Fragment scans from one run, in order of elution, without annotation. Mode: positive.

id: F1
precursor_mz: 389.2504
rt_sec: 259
   ProductMz    Intensity
=========================
     389.252          100
     110.073           10
     251.095           10
     325.002           10
     149.026            9
     387.235            9
     372.671            9
     158.998            9
     234.058            9
     121.103            8
     188.158            8
     339.168            8
     291.049            8
     318.037            8
     227.109            8
     239.066            8
     132.988            7
     184.176            7
     197.112            7
     215.078            7
     293.175            7
     205.004            7
     331.054            7
     341.211            7
     103.968            6
     285.174            6
     387.262            6
     167.038            6
//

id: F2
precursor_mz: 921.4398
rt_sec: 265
   ProductMz    Intensity
=========================
     407.196          100
     379.082           55
     260.163           53
     369.206           51
     375.185           48
     796.001           46
     869.922           45
     193.092           43
     580.278           41
     747.342           41
     561.038           40
      86.094           39
     254.151           39
     451.924           39
     461.222           39
     532.102           39
     599.259           39
     757.292           39
     811.906           39
     563.253           38
     361.108           37
     376.187           37
     380.068           36
     712.267           36
     189.122           35
     617.280           35
     297.675           34
     343.175           34
//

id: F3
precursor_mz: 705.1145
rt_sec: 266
   ProductMz    Intensity
=========================
     379.077          100
     380.079           26
     381.076           22
     285.076           20
     150.091           15
     361.118           15
     107.074           14
     538.315           14
     102.055           13
     268.143           13
     380.128           13
     126.062           12
     192.107           12
     517.724           11
     351.021           11
     644.102           11
     204.055           11
     349.159           11
     136.076           10
     272.168           10
     289.139           10
     542.205           10
     244.093           10
     349.018           10
     350.207           10
     685.364           10
     701.224           10
     120.084           10
//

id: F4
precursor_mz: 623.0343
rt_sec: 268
   ProductMz    Intensity
=========================
     540.009          100
     623.034           73
     353.951           39
     331.953           36
     267.941           35
     391.988           32
     558.013           27
     415.974           26
     391.940           25
     394.956           25
     478.960           25
     311.148           24
     478.989           23
     508.090           22
     288.133           21
     477.991           21
     141.069           21
     254.918           21
     309.953           20
     418.177           20
     365.077           20
     248.175           20
     428.146           20
     256.094           19
     292.924           19
     476.983           19
      87.945           19
     257.036           18
//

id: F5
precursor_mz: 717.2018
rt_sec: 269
   ProductMz    Intensity
=========================
     361.117          100
     362.116           62
     233.918           16
     363.817           16
     121.082           14
     343.160           14
     196.067           13
     298.901           13
     130.082           13
     147.074           13
     370.766           13
     425.239           13
     637.063           12
     452.241           12
     232.091           12
     244.152           12
     215.133           12
     267.137           11
      77.889           11
      86.093           11
     155.120           11
     428.286           11
     230.115           11
     361.162           11
     380.079           11
     545.217           11
     323.209           10
     258.169           10
//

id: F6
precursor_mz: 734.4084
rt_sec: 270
   ProductMz    Intensity
=========================
     405.220          100
     379.077           98
     433.209           53
     380.076           50
     320.121           47
     734.414           37
     456.246           29
     286.139           29
     388.185           26
     399.218           26
     321.125           23
     171.111           22
     332.077           21
     287.134           19
     518.296           19
     128.074           18
     303.106           18
     321.154           18
     546.299           18
     121.084           18
     685.769           17
     296.127           17
     389.183           16
     519.292           16
     136.075           16
     418.164           16
     559.315           16
     690.368           16
//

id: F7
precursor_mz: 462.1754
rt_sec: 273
   ProductMz    Intensity
=========================
     199.088          100
     171.093           88
     228.076           50
     172.094           37
     200.091           36
     199.795           17
     144.083           16
     163.009           15
     229.083           14
     134.096           14
      57.965           13
      95.049           13
     122.075           13
     189.160           13
     226.012           13
     236.054           13
     240.109           13
     242.905           13
     296.969           13
     239.038           13
      83.994           12
     130.064           12
     213.155           12
     240.082           12
     183.091           12
     187.088           12
     198.863           12
     269.129           12
//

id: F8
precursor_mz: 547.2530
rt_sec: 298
   ProductMz    Intensity
=========================
     547.253          100
     273.185           12
     239.081           12
     460.211           12
     107.033           11
     175.117           11
     322.938           11
     421.231           11
      87.101           11
     136.032           10
     218.121           10
     361.890           10
     199.085           10
     339.282           10
     143.123            9
     390.187            9
     158.057            9
     308.866            9
     309.205            9
     453.184            9
      84.056            9
     468.960            9
     207.972            8
     240.997            8
     363.124            8
     174.086            8
     299.145            8
     313.189            8
//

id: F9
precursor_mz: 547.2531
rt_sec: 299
   ProductMz    Intensity
=========================
     547.252          100
     519.257           10
     274.969            8
     534.052            7
     136.076            7
     346.208            7
     236.146            6
     131.122            6
     298.224            6
     419.206            6
     200.138            6
     339.128            6
     383.104            6
     175.081            5
     216.102            5
     166.056            5
     245.078            5
     203.107            5
     170.060            5
     235.117            5
     267.147            5
     295.187            5
     279.098            5
     285.079            5
     121.099            5
     454.251            5
     545.384            5
     303.008            5
//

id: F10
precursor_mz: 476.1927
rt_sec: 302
   ProductMz    Intensity
=========================
     171.094          100
     199.087           90
     228.078           38
     200.090           19
     172.094           16
     240.074           13
     240.109           13
     332.097           12
      81.076           12
     171.054           11
     159.827           11
     380.894           11
     364.042           10
     473.236           10
     243.171            9
     326.125            9
     365.013            9
     385.185            8
     405.210            8
     410.135            8
     316.119            8
     130.066            7
     259.125            7
     427.159            7
     285.014            7
     151.052            7
     229.078            7
     312.159            7
//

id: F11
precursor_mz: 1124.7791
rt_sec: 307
   ProductMz    Intensity
=========================
     584.873          100
     582.877           40
     562.899           28
     583.881           26
     585.879           21
     586.875           16
     587.865           15
    1121.009           14
     942.265           12
     564.891           11
     415.186           10
    1035.779           10
     561.894           10
     369.171            9
     454.302            9
     563.920            9
     542.897            9
     586.240            9
     147.079            9
     260.063            9
     560.891            9
     587.097            8
     374.180            8
     418.908            8
     421.332            8
     580.905            8
     308.182            8
     588.865            8
//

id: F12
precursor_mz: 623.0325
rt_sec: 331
   ProductMz    Intensity
=========================
     540.007          100
     623.031           91
     558.026           62
     230.115           39
     541.003           37
     476.003           36
     331.937           35
     393.978           34
     395.039           32
     412.925           31
     193.133           30
     523.602           30
     267.945           29
     274.886           29
     348.846           29
     352.964           28
     544.057           28
     247.937           27
     232.061           27
     194.101           26
     279.912           25
     393.089           25
     357.141           24
     530.122           24
     172.989           23
     527.123           23
     475.031           23
     589.662           23
//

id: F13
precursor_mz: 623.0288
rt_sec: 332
   ProductMz    Intensity
=========================
     623.029          100
     540.008           70
     415.978           65
     478.025           48
     290.926           44
     455.992           44
     256.103           36
     186.968           35
     494.004           35
     118.086           34
     125.995           34
     621.406           34
     269.945           34
     475.991           31
     291.934           30
     393.970           29
     560.016           29
     571.320           29
     188.008           28
     141.022           27
     393.054           27
     476.992           27
     191.975           27
     331.951           27
     176.064           26
     420.974           26
     495.178           26
     181.079           26
//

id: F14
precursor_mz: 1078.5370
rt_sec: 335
   ProductMz    Intensity
=========================
     570.268          100
     571.271           46
     531.258           38
     548.289           16
     532.268           12
     572.271            7
     533.260            7
    1075.414            5
     553.871            4
     504.373            4
     531.340            4
     574.551            4
     511.280            4
     510.281            4
     570.845            4
     316.140            4
     534.327            3
     509.789            3
     419.780            3
     520.317            3
     452.909            3
     994.721            3
     313.727            3
     405.330            3
     569.834            3
     595.338            3
     911.878            3
     233.095            3
//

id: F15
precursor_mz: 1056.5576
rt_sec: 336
   ProductMz    Intensity
=========================
     548.287          100
     549.294           55
     385.225           39
     450.226           22
     520.294           21
     286.159           17
     780.058           17
     411.214           16
     570.270           14
     247.142           14
     159.095           13
     587.249           13
     287.984           12
     507.400           12
     362.204           12
     550.304           12
     263.137           11
     509.291           11
     171.153           11
     332.165           11
     311.138           11
     350.144           10
     879.009           10
     340.201           10
     509.272           10
     322.154           10
     322.202           10
     363.204           10
//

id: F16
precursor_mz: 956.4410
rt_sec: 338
   ProductMz    Intensity
=========================
     409.163          100
     570.267           82
     387.179           39
     388.179           21
     410.167           19
     105.070           18
     411.174           14
     571.269           13
     405.229           13
     121.075           11
     273.142           10
     185.009            9
     567.148            9
     348.853            8
     352.296            8
     548.289            8
     127.039            8
     567.790            8
     663.101            8
     389.188            8
     569.103            8
     368.187            7
     352.991            7
     410.464            7
     268.129            7
     435.079            7
     569.824            7
     643.334            7
//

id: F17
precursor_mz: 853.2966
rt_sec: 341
   ProductMz    Intensity
=========================
     409.164          100
     410.164           36
     467.115           11
     471.080            9
     468.117            9
     463.101            6
     481.108            6
     207.041            6
     387.905            5
     471.139            5
      89.061            5
     411.176            5
     121.073            4
     388.171            4
     259.794            4
     267.117            4
     430.199            4
     465.093            4
     465.123            4
     469.130            4
     465.209            4
     229.814            4
     759.377            4
     732.940            4
     482.098            4
     464.113            4
     266.164            4
     408.980            4
//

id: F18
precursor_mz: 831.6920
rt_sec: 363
   ProductMz    Intensity
=========================
     184.074          100
     735.791           21
     369.001           19
     244.954           18
     310.763           18
     314.200           18
     454.189           16
     391.197           16
     185.073           15
     487.153           15
     157.045           15
     123.120           14
     538.730           14
     383.252           14
     453.181           14
     409.166           14
     133.986           13
     247.112           13
     298.142           13
     629.002           13
     284.165           13
     305.915           13
     710.937           13
     282.279           12
     337.217           12
     441.401           12
     514.924           11
     753.496           11
//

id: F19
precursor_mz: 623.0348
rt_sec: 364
   ProductMz    Intensity
=========================
     623.028          100
     540.005           97
     477.989           40
     393.972           39
     558.017           38
     269.937           36
     374.269           27
     289.948           23
     273.067           23
     145.008           21
     265.940           21
     544.972           21
     351.957           21
     306.708           19
     366.747           19
     513.945           19
     373.966           19
     381.895           19
     270.977           19
     290.931           19
     287.954           18
     308.936           18
     620.411           18
     371.973           18
     382.163           18
     356.165           17
     414.033           17
     186.971           17
//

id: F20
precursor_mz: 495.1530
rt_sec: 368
   ProductMz    Intensity
=========================
     437.193          100
     438.198           31
     439.217           15
     249.969           12
     174.076           12
     453.168           11
     255.083           11
     405.110           10
     280.971           10
     286.058           10
     303.081           10
     218.908           10
     245.035           10
     417.250           10
     120.084            9
     251.168            9
     264.273            8
     233.119            8
     227.131            8
      86.061            7
     231.015            7
     251.064            7
     202.112            7
     438.041            6
     135.078            6
     492.409            6
     296.295            6
     480.293            6
//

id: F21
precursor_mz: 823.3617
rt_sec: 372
   ProductMz    Intensity
=========================
     437.192          100
     438.197           20
     575.499           12
     153.096           12
     187.074           10
     616.905           10
     660.959           10
     571.348            9
     186.077            9
     204.083            9
     376.950            8
     587.126            8
     605.582            8
     440.753            8
     575.251            8
     471.257            8
     653.290            8
     265.269            7
     605.474            7
     409.168            7
     469.192            7
     564.579            7
     606.746            7
     642.488            7
     425.316            7
     507.274            7
     151.005            7
     595.285            7
//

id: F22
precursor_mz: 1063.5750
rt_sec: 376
   ProductMz    Intensity
=========================
     532.289          100
     433.224           42
     385.221           35
     533.296           32
     386.229           22
     504.290           21
     555.285           15
     487.275           12
     247.164           11
     120.102            9
     434.228            9
     334.155            8
     531.057            8
     554.311            8
     346.212            8
     507.311            8
     506.281            7
     581.092            7
     415.239            7
     267.229            7
     469.175            7
     535.309            7
     261.145            7
     259.154            7
     505.314            7
     554.276            7
     159.091            7
     258.166            7
//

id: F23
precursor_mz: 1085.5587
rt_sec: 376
   ProductMz    Intensity
=========================
     554.274          100
     555.277           37
     556.274           20
     532.292           18
     398.357            7
     533.299            7
     550.713            7
     555.341            7
     557.291            7
     437.255            7
      85.034            6
     534.303            6
     504.302            6
     478.291            6
     534.544            5
     555.856            5
     389.464            5
     485.290            5
     317.821            5
     768.674            5
     633.281            4
     866.554            4
     927.201            4
     360.176            4
     565.118            4
     553.211            4
    1015.076            4
     415.275            4
//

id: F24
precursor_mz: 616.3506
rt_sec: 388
   ProductMz    Intensity
=========================
     198.129          100
     136.075           27
     184.115           27
     211.146           19
     453.288           17
     338.194           16
     436.260           16
     279.078           15
     200.149           14
     227.159           14
     170.094           14
     208.137           14
     181.095           13
     344.207           13
     258.160           13
     315.124           13
     298.153           12
     180.133           12
     559.396           12
     216.167           11
     289.136           11
     199.136           11
     228.163           11
     309.197           11
     241.133           11
     337.196           11
     397.220           11
     198.161           11
//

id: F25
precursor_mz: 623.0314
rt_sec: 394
   ProductMz    Intensity
=========================
     623.034          100
     540.002           68
     413.977           40
     331.948           33
     475.992           32
     476.992           31
     289.941           27
     477.987           25
     558.021           25
     160.123           22
     291.938           22
     324.343           22
     417.003           21
     268.986           21
     433.973           20
     540.061           20
     590.145           20
     241.942           19
      95.051           18
     168.016           18
     204.996           18
     503.199           18
     455.991           18
     250.910           17
     269.028           17
     283.023           17
     290.930           16
     351.989           16
//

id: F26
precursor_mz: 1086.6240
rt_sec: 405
   ProductMz    Intensity
=========================
     518.322          100
     519.325           32
     459.255           10
     520.328            7
     104.111            6
     460.256            4
     879.038            4
     518.253            4
     338.214            3
     344.309            3
     430.427            3
     518.411            3
     521.334            3
     518.524            3
     959.971            3
     479.713            3
     516.968            3
     478.565            3
     516.074            3
     617.137            3
     896.766            3
     559.202            3
     986.531            3
     420.114            3
     515.343            3
     517.145            3
     576.277            3
     106.048            3
//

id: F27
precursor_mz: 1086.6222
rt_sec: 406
   ProductMz    Intensity
=========================
     518.321          100
     519.325           15
     520.318           11
     360.817           10
     104.136           10
     383.256            8
     454.327            8
     460.256            8
     524.289            8
     591.290            8
     256.164            8
     688.155            7
     794.436            7
     299.943            7
     104.112            7
     459.242            7
     518.226            7
     523.124            7
     579.579            7
     357.314            7
     554.867            6
     883.535            6
     998.862            6
    1005.041            6
     521.521            6
    1041.604            6
     496.325            6
     525.273            6
//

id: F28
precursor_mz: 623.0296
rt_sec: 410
   ProductMz    Intensity
=========================
     623.030          100
     540.005           93
     455.989           58
     477.980           40
     168.007           33
     475.987           31
     146.090           28
     413.980           28
     137.065           26
     490.154           26
     558.010           25
     620.364           25
     186.963           25
     233.098           25
     250.919           25
      60.935           24
     498.183           24
     289.941           23
     508.960           23
     504.298           22
     390.112           22
     393.752           21
     324.945           21
     331.960           20
     493.076           20
     336.954           19
     541.013           19
     184.074           19
//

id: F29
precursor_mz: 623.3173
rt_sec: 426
   ProductMz    Intensity
=========================
     623.313          100
     341.307           70
     283.020           69
     477.986           63
     540.001           54
     393.967           30
     443.256           29
     455.985           23
      88.014           23
     415.974           22
     246.125           21
     413.970           21
     475.995           20
     256.161           20
     248.918           19
     476.014           19
     381.320           18
     461.274           18
     558.009           18
     229.214           17
     443.408           17
     394.966           17
     265.010           17
     392.735           17
     168.098           16
     357.060           16
      86.098           16
     553.342           16
//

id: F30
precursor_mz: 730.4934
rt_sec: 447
   ProductMz    Intensity
=========================
     184.076          100
     104.107           27
     394.889           23
     554.241           22
     526.281           20
     230.245           19
     287.115           19
     133.094           19
     224.130           18
      88.049           17
     549.473           17
     341.325           17
     228.980           16
     257.244           16
     344.170           16
     205.107           15
     728.459           15
     469.382           14
     371.230           14
     390.128           13
     473.400           13
     570.295           13
     591.542           13
     727.462           13
     176.088           13
     397.092           13
     687.379           13
     242.292           12
//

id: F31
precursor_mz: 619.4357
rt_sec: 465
   ProductMz    Intensity
=========================
     619.441          100
     477.989           98
     331.952           83
     540.009           76
     477.369           69
     573.365           62
     473.503           56
     555.045           56
     604.550           56
     168.000           54
     291.161           54
     323.256           54
     332.944           54
     476.000           52
     483.251           52
     270.982           51
     401.031           51
     264.268           50
      86.102           50
     592.877           50
     205.243           46
     309.953           46
     321.239           45
     542.014           45
     365.165           43
     269.991           42
     292.928           42
     248.980           41
//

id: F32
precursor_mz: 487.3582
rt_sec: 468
   ProductMz    Intensity
=========================
     487.360          100
     158.047           15
     116.037           14
     445.263           13
     122.939           13
     223.110           12
     159.111           11
     252.117           10
      83.007           10
     391.235           10
     218.188           10
     243.289           10
     275.298           10
     343.215           10
     294.262           10
     223.066            9
     375.770            9
     446.279            9
     351.241            9
     216.106            8
     109.105            8
     281.054            8
     355.265            8
     319.219            7
     419.812            7
     144.121            7
     365.199            6
     281.988            6
//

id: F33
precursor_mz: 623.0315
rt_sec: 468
   ProductMz    Intensity
=========================
     540.003          100
     623.031           74
     620.445           62
     620.359           47
     440.411           43
     619.346           43
     123.995           39
     495.997           39
     620.187           39
     173.023           38
     456.036           37
     293.938           36
     307.010           36
     384.369           36
     558.981           36
     350.947           35
     351.261           35
     456.971           35
     371.969           35
     295.224           34
     288.994           32
     389.123           31
     457.995           31
     237.139           31
     558.022           31
     185.075           30
     196.906           29
     577.317           29
//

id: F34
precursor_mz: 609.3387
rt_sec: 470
   ProductMz    Intensity
=========================
     609.338          100
     184.073           45
     104.894           15
     342.321           15
     178.133           13
     361.138           12
     109.101           12
     369.202           12
     184.102           11
     164.934           11
     185.082           11
     104.094           10
     104.109           10
     196.884           10
     163.080           10
     607.295            9
     188.081            9
     375.220            9
     425.389            9
     585.601            9
     343.217            9
     412.090            9
     455.137            9
     229.139            8
     439.382            8
     105.110            8
     281.097            8
     369.344            8
//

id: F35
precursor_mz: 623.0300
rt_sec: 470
   ProductMz    Intensity
=========================
     623.033          100
     540.005           74
     184.072           67
     619.434           64
     477.986           55
     620.447           52
     558.020           48
     596.969           43
     351.260           39
     229.952           38
     455.992           36
     620.524           36
     321.197           35
     456.958           35
     395.015           34
     101.064           33
     290.934           32
     168.036           32
     321.247           32
     185.078           31
     334.132           31
     561.537           31
     621.339           31
     540.993           30
     343.230           29
     378.662           29
     458.200           29
     413.981           29
//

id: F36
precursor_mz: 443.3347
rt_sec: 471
   ProductMz    Intensity
=========================
     443.335          100
     341.321           19
     137.058           15
     323.102           14
     225.173           12
     441.409           12
     109.107           12
     338.397           12
      45.011           12
     114.971           12
     223.092           11
     255.195           11
     176.075           11
     300.281           11
     197.143           10
     202.083           10
     278.939           10
     426.289           10
     144.083           10
     217.103            9
     367.314            8
     441.255            8
     184.079            7
     340.319            7
     424.378            7
     299.269            7
     406.303            7
     344.162            6
//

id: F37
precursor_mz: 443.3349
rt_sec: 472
   ProductMz    Intensity
=========================
     443.334          100
     399.242           16
     222.161           16
     229.793           16
     283.292           14
     353.279           14
     166.135           13
      81.074           13
     185.138           13
     392.826           11
     441.522           11
     283.265           11
     278.899           11
     341.312           10
     170.058           10
     311.303           10
     340.324           10
     270.243            9
     407.799            9
     441.422            9
     284.269            8
     399.890            8
     237.069            8
     301.225            8
     382.455            7
     312.191            6
     384.385            6
     433.307            6
//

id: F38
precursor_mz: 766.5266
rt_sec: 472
   ProductMz    Intensity
=========================
     184.074          100
     186.079           26
     626.526           26
     627.526           18
     763.596           18
     168.062           17
     125.000           16
     264.267           16
     274.113           16
     120.979           15
     579.010           15
     292.122           14
     599.882           14
     505.383           14
     244.867           14
     762.591           14
     383.209           14
     672.616           13
     351.249           13
     751.586           13
     167.982           13
     366.140           13
     621.560           13
     677.668           13
     360.210           12
     505.209           12
     514.265           12
     525.382           12
//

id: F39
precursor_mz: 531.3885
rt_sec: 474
   ProductMz    Intensity
=========================
     531.382          100
     111.097           16
      86.099           14
     134.089           14
     376.322           13
     177.068           12
     126.055           12
     486.240           12
     284.266           11
     243.280           11
     385.356           11
     184.068           10
     401.191           10
     205.104            9
     139.058            9
     283.265            9
     487.306            9
     317.244            9
     107.051            8
     511.438            8
     529.121            7
     335.154            6
     529.328            6
     342.218            6
//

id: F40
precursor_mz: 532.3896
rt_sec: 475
   ProductMz    Intensity
=========================
     532.387          100
     484.729           38
     185.014           35
     323.220           32
     437.251           32
     465.244           31
     122.068           29
     310.308           27
     154.087           27
     249.219           27
     259.276           25
     414.268           25
     530.745           24
     177.129           24
     469.210           24
     322.317           23
     369.336           23
     389.104           22
     517.770           21
     419.161           20
     453.219           20
     419.316           18
     347.171           18
     383.342           18
     498.121           17
     529.894           17
     439.320           15
     528.815           14
//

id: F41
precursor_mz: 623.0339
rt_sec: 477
   ProductMz    Intensity
=========================
     623.032          100
     439.419           45
     540.003           33
     620.440           32
     365.975           26
     477.989           25
     265.111           22
     329.970           21
     475.988           21
     265.276           20
     269.003           18
     282.275           18
     440.414           18
     619.431           18
     248.977           17
     252.265           17
     291.219           17
     455.982           17
     504.512           17
     293.009           16
     352.263           16
     453.405           16
     555.946           16
     558.033           16
     429.224           16
     443.299           16
     477.001           16
     620.366           16
//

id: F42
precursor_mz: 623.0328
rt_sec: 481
   ProductMz    Intensity
=========================
     623.027          100
     540.008           82
     475.991           77
     415.962           53
     558.023           45
     147.057           42
     597.319           42
     309.212           41
     377.275           40
     517.516           40
     505.242           39
     566.976           39
     147.079           38
     247.928           37
     579.038           35
     435.980           35
     291.952           34
     331.959           34
     222.885           34
     309.954           33
     141.088           32
     175.116           32
     373.964           32
     525.369           32
     106.969           32
     475.365           31
      98.982           30
     270.318           30
//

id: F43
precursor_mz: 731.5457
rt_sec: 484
   ProductMz    Intensity
=========================
     377.267          100
     184.074           61
     378.272           20
     379.273           13
     185.073           11
     377.340            9
     234.210            8
     332.252            8
     204.090            8
     138.059            8
     549.477            8
      86.096            7
     162.079            7
     239.130            7
     137.135            7
     183.993            7
     269.136            6
     138.912            6
     217.118            6
     141.171            6
     203.125            6
     196.864            6
     315.953            6
     282.208            6
     242.293            6
     419.243            6
     183.877            5
     307.283            5
//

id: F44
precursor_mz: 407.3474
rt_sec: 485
   ProductMz    Intensity
=========================
     184.074          100
     125.002           41
     264.269           34
      86.098           17
     370.357           15
     405.328           15
      86.880           15
      97.103           14
     405.383           13
     178.133           13
     405.211           12
     144.100           12
     273.110           12
     157.167           12
     369.375           12
     304.915           11
     191.783           11
     103.040           11
     162.996           10
     202.106           10
     309.070           10
     265.309           10
     335.180           10
     353.324            9
     245.963            9
     265.268            9
     107.973            8
     258.275            8
//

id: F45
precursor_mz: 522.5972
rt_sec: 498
   ProductMz    Intensity
=========================
     522.596          100
     519.265           28
     184.075           17
     360.337           15
     246.955           15
     469.269           14
     477.413           14
     112.046           14
     311.292           14
     104.104           13
     383.348           12
     189.078           12
     520.459           12
     265.276           11
     425.394           10
     520.332           10
     436.345           10
     442.303           10
     368.301            9
     391.109            9
     396.411            9
     479.178            9
     155.080            9
     212.158            9
     361.338            9
     505.315            9
     136.064            8
     327.343            8
//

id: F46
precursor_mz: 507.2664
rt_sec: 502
   ProductMz    Intensity
=========================
     136.053          100
     124.114           33
     138.051           28
     157.084           16
      98.980           15
     145.037           15
     199.051           15
     109.099           15
     451.335           14
     225.232           13
     324.221           13
      84.054           13
     452.349           13
     411.270           13
     504.543           13
      59.056           12
     460.262           12
     243.087           12
     123.124           11
     303.081           11
     411.375           11
     504.373           11
     239.149           11
     105.069           10
     505.261           10
     404.278           10
     450.792           10
     270.851           10
//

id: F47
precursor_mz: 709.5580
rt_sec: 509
   ProductMz    Intensity
=========================
     379.284          100
     353.267           70
     184.075           69
     380.287           43
     354.267           28
     329.216           15
      86.096           14
     379.867           13
     325.031           13
     355.004           13
     313.165           12
     707.337           12
     691.451           11
     242.286           11
     357.236           11
     185.075           11
     202.098           11
     302.058           11
     302.210           11
     377.306           11
      80.060           11
     350.215           11
     656.588           11
     336.250           10
     616.925           10
     239.143           10
     378.332           10
     591.533           10
//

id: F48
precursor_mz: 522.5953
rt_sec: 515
   ProductMz    Intensity
=========================
     522.596          100
     146.097           14
     183.069           12
     264.267           11
     465.363           11
     193.200           10
     329.212           10
     425.390           10
     133.089           10
     429.343           10
     286.337           10
     369.366           10
     271.315           10
     268.289            9
     331.303            9
     184.074            9
     256.269            9
     440.474            9
     192.052            9
     270.331            9
     457.022            9
     485.232            9
     235.251            8
     243.286            8
     383.352            8
     352.345            7
     445.310            7
     184.098            7
//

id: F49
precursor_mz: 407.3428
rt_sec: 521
   ProductMz    Intensity
=========================
     184.075          100
     407.344           88
     264.268           51
     185.076           17
     265.270           13
     368.410           12
     328.064           12
     109.105           12
      97.066           11
     134.093           11
      91.057           11
     405.222           11
     185.235           11
     296.230           11
      95.086           10
     125.002           10
     293.298           10
     382.264           10
     175.137           10
     136.055            9
     312.858            9
     350.255            9
     372.257            9
     166.027            8
      76.062            8
     151.010            8
     195.178            8
     292.306            8
//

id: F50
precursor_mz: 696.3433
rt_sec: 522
   ProductMz    Intensity
=========================
     659.285          100
     581.238           25
     189.162           20
     637.308           18
     582.249           18
     442.353           15
     638.312           15
     525.181           14
     227.140           13
     437.205           12
     660.282           12
     583.255           11
     368.355           11
     184.075           11
     325.275           11
     244.273           10
     581.327           10
     331.267           10
     660.353           10
     336.119            9
     339.265            9
     625.849            9
     582.353            9
     242.285            9
     694.584            9
     551.007            9
     693.490            9
     503.472            8
//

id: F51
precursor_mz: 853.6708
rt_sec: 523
   ProductMz    Intensity
=========================
     184.075          100
     853.675           49
     796.619           28
     794.599           27
     292.298           22
     214.108           20
     576.501           20
     795.675           19
     851.673           19
     186.078           18
     593.492           18
     374.111           18
     590.996           18
     168.073           17
     667.553           17
     670.607           17
     485.276           16
     491.356           16
     440.299           16
     494.175           15
     341.373           15
     352.073           15
     368.336           15
     288.204           15
     512.279           15
     605.548           15
     212.106           14
     767.572           14
//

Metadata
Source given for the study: Homo sapiens
MS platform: maXis
Preparation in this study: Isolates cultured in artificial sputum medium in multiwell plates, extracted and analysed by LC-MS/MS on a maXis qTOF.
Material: culture
Medium: artificial sputum medium
Data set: CF Strains ASM Media
